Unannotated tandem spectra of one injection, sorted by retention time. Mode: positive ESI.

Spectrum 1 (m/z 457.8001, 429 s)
- s [> 50 %]: 449.307, 446.830, 449.810
- m [10–50 %]: 447.331, 450.310, 133.085, 455.344, 455.843, 351.202, 340.209, 351.704, 447.834, 177.111, 210.119
- w [≤ 10 %]: 348.721, 221.140, 243.149, 349.214, 438.324, 340.709, 352.258, 298.170, 333.179, 232.123, 340.254, 448.329, 439.312, 450.807, 327.754, 421.261, 285.277, 455.932

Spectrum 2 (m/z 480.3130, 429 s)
- s [> 50 %]: 471.318, 468.842, 469.344, 477.358, 477.855
- m [10–50 %]: 471.821, 221.137, 478.353, 469.846, 472.829, 470.348, 133.086, 188.108, 289.155, 371.233, 373.209, 451.366, 450.316, 271.206, 141.111, 177.109, 306.247, 328.760, 369.286, 166.084, 467.814, 472.323, 232.123, 254.144, 379.184, 475.439

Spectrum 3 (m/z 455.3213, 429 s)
- s [> 50 %]: 446.831, 449.307, 447.329
- m [10–50 %]: 449.805, 133.084, 450.310, 351.198, 340.208, 447.829, 177.109, 333.192, 438.816, 232.126, 448.334, 450.816
- w [≤ 10 %]: 276.148, 351.701, 348.716, 283.168, 329.301, 391.194, 349.221, 421.230, 102.066, 117.085, 287.170, 416.295, 427.809, 393.795

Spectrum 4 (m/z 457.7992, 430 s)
- s [> 50 %]: 449.303, 449.811
- m [10–50 %]: 446.828, 447.333, 455.846, 455.339, 450.310, 177.111, 438.317, 447.831, 351.196, 141.109, 188.102, 340.712, 416.063
- w [≤ 10 %]: 424.841, 448.332, 435.289, 298.163, 328.248, 135.101, 199.121, 377.062, 116.085, 241.247, 348.727, 435.224, 290.895, 330.731, 377.207

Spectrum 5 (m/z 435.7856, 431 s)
- s [> 50 %]: 427.295
- m [10–50 %]: 427.796, 424.811, 232.128, 425.818, 428.299, 329.685, 329.185, 425.316, 433.336, 428.797, 426.827, 177.114, 243.147, 133.086, 413.781, 125.096, 254.137, 144.073
- w [≤ 10 %]: 210.119, 277.927, 340.192, 426.311, 188.107, 327.712, 327.755, 347.217, 112.084, 192.022, 219.107, 287.155, 421.342

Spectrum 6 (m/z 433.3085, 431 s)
- s [> 50 %]: 427.294, 424.819
- m [10–50 %]: 427.797, 329.184, 425.319, 133.083, 318.197, 352.250, 326.716, 210.110, 416.804, 318.694, 276.150, 416.305, 425.806
- w [≤ 10 %]: 177.111, 247.197, 325.215, 328.263, 373.219, 151.035, 278.099, 320.685, 298.673, 349.774, 350.284, 428.138, 211.109, 227.101, 249.135, 431.741, 106.034

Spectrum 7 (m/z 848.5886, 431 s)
- s [> 50 %]: 831.598
- m [10–50 %]: 329.301, 221.143, 133.082, 117.088, 832.612, 837.455, 265.165, 266.175, 486.291, 529.346, 552.268, 766.056, 311.207, 177.107, 212.104, 417.351, 703.411, 573.346, 267.152, 473.218, 580.959, 106.034, 319.931, 397.232, 700.540, 784.434, 815.551, 834.596, 209.147, 213.151, 366.155, 591.366, 683.386, 774.465, 241.250

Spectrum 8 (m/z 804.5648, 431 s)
- s [> 50 %]: 787.577, 788.579, 133.083
- m [10–50 %]: 789.596, 285.284, 177.106, 353.214, 117.089, 591.341, 337.110, 135.099, 266.159, 397.266, 495.272, 134.086, 301.074, 428.217, 441.270, 149.038, 592.561, 311.197, 523.402, 634.427, 182.044, 221.137, 233.081, 279.145, 435.194, 451.165, 153.028, 332.186, 351.200, 417.343, 712.531, 796.213, 161.116

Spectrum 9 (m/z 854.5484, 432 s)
- s [> 50 %]: 850.644, 852.672
- m [10–50 %]: 145.101, 363.224, 640.748, 850.605, 341.234, 355.812, 636.954, 307.267, 809.036, 338.105, 365.178, 721.416, 225.158, 507.312, 851.651

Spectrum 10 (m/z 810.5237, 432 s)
- s [> 50 %]: 806.608
- m [10–50 %]: 807.619, 778.432, 789.570, 697.948, 285.015, 808.592, 94.070, 160.078, 213.101, 131.083, 225.083, 315.173, 808.421, 168.107, 278.932, 197.002, 204.173, 347.184, 353.039, 499.031, 507.353, 680.884, 746.553, 767.168, 808.633

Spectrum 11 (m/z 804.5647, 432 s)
- s [> 50 %]: 787.575, 788.582
- m [10–50 %]: 133.083, 265.159, 285.281, 177.110, 329.301, 117.087, 309.193, 789.580, 221.136, 372.236, 796.833, 168.102, 131.068, 149.058, 191.062, 274.191, 327.201, 125.136, 205.138, 283.188, 637.385, 710.272, 195.145, 255.127, 266.159, 366.132, 398.249, 441.262, 493.057, 499.324, 564.364, 111.114, 241.251, 532.291

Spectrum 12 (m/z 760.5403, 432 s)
- s [> 50 %]: 743.549, 744.551
- m [10–50 %]: 221.136, 329.303, 353.217, 177.110, 285.278, 133.083, 365.133, 745.547, 330.314, 499.279, 219.128, 117.088, 223.156, 259.919, 131.069, 450.320, 740.481, 434.058, 155.170, 163.067, 241.254, 289.153, 367.137, 392.919, 417.184, 585.458, 161.113, 227.104, 286.292, 291.153, 303.172, 350.168, 397.238, 506.703

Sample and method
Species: Homo sapiens
Mass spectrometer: maXis
Material: skin swab
Study: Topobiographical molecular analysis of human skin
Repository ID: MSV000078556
